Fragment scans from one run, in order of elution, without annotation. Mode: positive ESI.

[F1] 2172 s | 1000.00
  {121.966, 66}
  {103.075, 32}
  {88.076, 100}
  {74.096, 91}
  {70.065, 49}
  {64.927, 151}
  {62.929, 335}
  {59.073, 78}
  {59.049, 36}
  {58.065, 999}

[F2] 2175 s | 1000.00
  {121.966, 69}
  {91.054, 31}
  {88.076, 99}
  {74.096, 100}
  {70.065, 48}
  {64.927, 154}
  {62.929, 343}
  {59.073, 73}
  {59.049, 40}
  {58.065, 999}

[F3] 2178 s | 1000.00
  {123.964, 27}
  {121.966, 66}
  {91.054, 24}
  {88.076, 76}
  {74.097, 72}
  {70.065, 29}
  {64.927, 125}
  {62.929, 284}
  {59.073, 72}
  {58.066, 999}

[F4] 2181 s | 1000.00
  {121.966, 70}
  {91.054, 30}
  {88.076, 100}
  {74.096, 80}
  {70.065, 42}
  {64.927, 139}
  {62.929, 325}
  {59.073, 71}
  {59.049, 32}
  {58.065, 999}

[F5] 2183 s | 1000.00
  {663.453, 42}
  {121.966, 67}
  {88.076, 106}
  {74.096, 106}
  {70.065, 43}
  {64.927, 155}
  {62.929, 335}
  {59.073, 72}
  {59.049, 34}
  {58.065, 999}

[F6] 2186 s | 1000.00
  {663.454, 33}
  {121.966, 60}
  {91.054, 20}
  {88.076, 75}
  {74.096, 80}
  {70.065, 26}
  {64.927, 115}
  {62.929, 268}
  {59.073, 74}
  {58.065, 999}

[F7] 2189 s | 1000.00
  {685.436, 54}
  {663.455, 93}
  {121.966, 57}
  {88.076, 116}
  {74.097, 113}
  {70.065, 42}
  {64.928, 154}
  {62.929, 335}
  {59.073, 63}
  {58.066, 999}

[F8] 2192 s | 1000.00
  {685.435, 94}
  {663.454, 148}
  {607.391, 68}
  {121.966, 72}
  {88.076, 119}
  {74.097, 119}
  {64.927, 140}
  {62.929, 318}
  {59.073, 75}
  {58.065, 999}

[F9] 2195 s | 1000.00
  {685.435, 82}
  {664.457, 61}
  {663.454, 135}
  {121.966, 60}
  {88.076, 110}
  {74.097, 103}
  {64.927, 133}
  {62.929, 300}
  {59.073, 74}
  {58.065, 999}

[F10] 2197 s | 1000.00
  {685.435, 130}
  {664.456, 89}
  {663.453, 219}
  {607.391, 95}
  {88.076, 128}
  {74.096, 116}
  {64.927, 133}
  {62.929, 309}
  {59.073, 73}
  {58.065, 999}

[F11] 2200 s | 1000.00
  {685.435, 132}
  {664.457, 101}
  {663.453, 245}
  {607.391, 97}
  {88.076, 139}
  {74.096, 115}
  {64.927, 146}
  {62.929, 311}
  {59.073, 75}
  {58.065, 999}

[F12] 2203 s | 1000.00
  {685.435, 113}
  {664.457, 79}
  {663.454, 203}
  {607.391, 73}
  {88.076, 123}
  {74.097, 111}
  {64.927, 131}
  {62.929, 292}
  {59.073, 72}
  {58.065, 999}

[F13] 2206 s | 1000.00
  {685.436, 121}
  {664.458, 89}
  {663.454, 210}
  {607.392, 77}
  {88.076, 124}
  {74.097, 116}
  {64.928, 125}
  {62.929, 299}
  {59.073, 74}
  {58.066, 999}

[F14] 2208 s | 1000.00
  {685.436, 107}
  {664.458, 92}
  {663.454, 208}
  {607.392, 82}
  {88.076, 136}
  {74.097, 123}
  {64.927, 140}
  {62.929, 324}
  {59.073, 70}
  {58.066, 999}

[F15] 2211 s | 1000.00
  {685.435, 118}
  {664.457, 84}
  {663.454, 182}
  {607.391, 76}
  {88.076, 125}
  {74.097, 110}
  {64.927, 140}
  {62.929, 329}
  {59.073, 73}
  {58.065, 999}

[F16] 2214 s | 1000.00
  {685.434, 74}
  {664.456, 50}
  {663.453, 110}
  {121.966, 58}
  {88.076, 114}
  {74.096, 112}
  {64.927, 141}
  {62.929, 317}
  {59.073, 71}
  {58.065, 999}

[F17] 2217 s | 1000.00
  {685.435, 59}
  {663.454, 84}
  {121.966, 70}
  {88.076, 98}
  {74.097, 99}
  {70.065, 40}
  {64.927, 135}
  {62.929, 299}
  {59.073, 81}
  {58.065, 999}

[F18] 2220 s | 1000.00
  {685.435, 31}
  {663.454, 50}
  {121.966, 67}
  {88.076, 97}
  {74.096, 86}
  {70.065, 38}
  {64.927, 141}
  {62.929, 316}
  {59.073, 68}
  {58.065, 999}

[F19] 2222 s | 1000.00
  {663.455, 33}
  {121.966, 57}
  {91.054, 26}
  {88.076, 91}
  {74.097, 86}
  {70.065, 33}
  {64.928, 135}
  {62.929, 303}
  {59.073, 72}
  {58.066, 999}

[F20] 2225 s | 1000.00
  {121.966, 52}
  {103.075, 30}
  {88.076, 101}
  {74.096, 90}
  {70.065, 39}
  {64.927, 142}
  {62.929, 325}
  {59.073, 74}
  {59.049, 36}
  {58.065, 999}

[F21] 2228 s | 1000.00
  {121.966, 65}
  {103.075, 34}
  {88.076, 92}
  {74.096, 92}
  {70.065, 43}
  {64.927, 129}
  {62.929, 321}
  {59.073, 64}
  {59.049, 31}
  {58.065, 999}

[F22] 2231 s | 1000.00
  {121.966, 67}
  {103.075, 29}
  {88.076, 95}
  {74.096, 73}
  {70.065, 36}
  {64.927, 127}
  {62.929, 307}
  {59.073, 74}
  {59.049, 33}
  {58.065, 999}

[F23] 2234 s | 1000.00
  {121.966, 59}
  {103.075, 30}
  {91.054, 30}
  {88.076, 72}
  {74.096, 84}
  {70.065, 44}
  {64.927, 135}
  {62.929, 306}
  {59.073, 82}
  {58.065, 999}

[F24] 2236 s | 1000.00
  {121.966, 70}
  {103.075, 31}
  {88.076, 75}
  {74.097, 82}
  {70.065, 41}
  {64.927, 138}
  {62.929, 304}
  {59.073, 78}
  {59.069, 27}
  {58.065, 999}

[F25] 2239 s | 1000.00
  {121.966, 64}
  {91.054, 24}
  {88.076, 60}
  {74.097, 75}
  {70.065, 30}
  {64.927, 119}
  {62.929, 284}
  {59.073, 75}
  {59.049, 26}
  {58.065, 999}

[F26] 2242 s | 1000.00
  {121.966, 66}
  {103.075, 30}
  {91.054, 28}
  {88.076, 51}
  {74.096, 75}
  {70.065, 32}
  {64.927, 135}
  {62.929, 301}
  {59.073, 72}
  {58.065, 999}

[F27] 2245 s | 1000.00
  {121.966, 63}
  {91.054, 38}
  {90.977, 34}
  {88.076, 41}
  {74.096, 60}
  {70.065, 26}
  {64.927, 142}
  {62.929, 304}
  {59.073, 69}
  {58.065, 999}

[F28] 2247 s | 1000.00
  {121.966, 58}
  {103.075, 42}
  {91.054, 91}
  {88.076, 74}
  {74.096, 55}
  {70.065, 54}
  {64.927, 126}
  {62.929, 287}
  {59.073, 70}
  {58.065, 999}

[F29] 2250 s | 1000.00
  {115.964, 133}
  {88.076, 152}
  {88.004, 316}
  {84.960, 168}
  {79.018, 122}
  {71.029, 159}
  {64.927, 224}
  {62.929, 514}
  {58.065, 999}
  {56.965, 179}

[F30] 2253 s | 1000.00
  {115.964, 142}
  {88.004, 206}
  {84.960, 866}
  {79.018, 224}
  {74.997, 96}
  {71.029, 181}
  {70.013, 349}
  {62.024, 95}
  {61.007, 108}
  {56.965, 999}

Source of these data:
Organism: Actinokineospora sp. EG49
Acquired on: Q Exactive
This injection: strain: EG49; method: Q Exactive
Data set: Actinokineospora EG49 elicitation
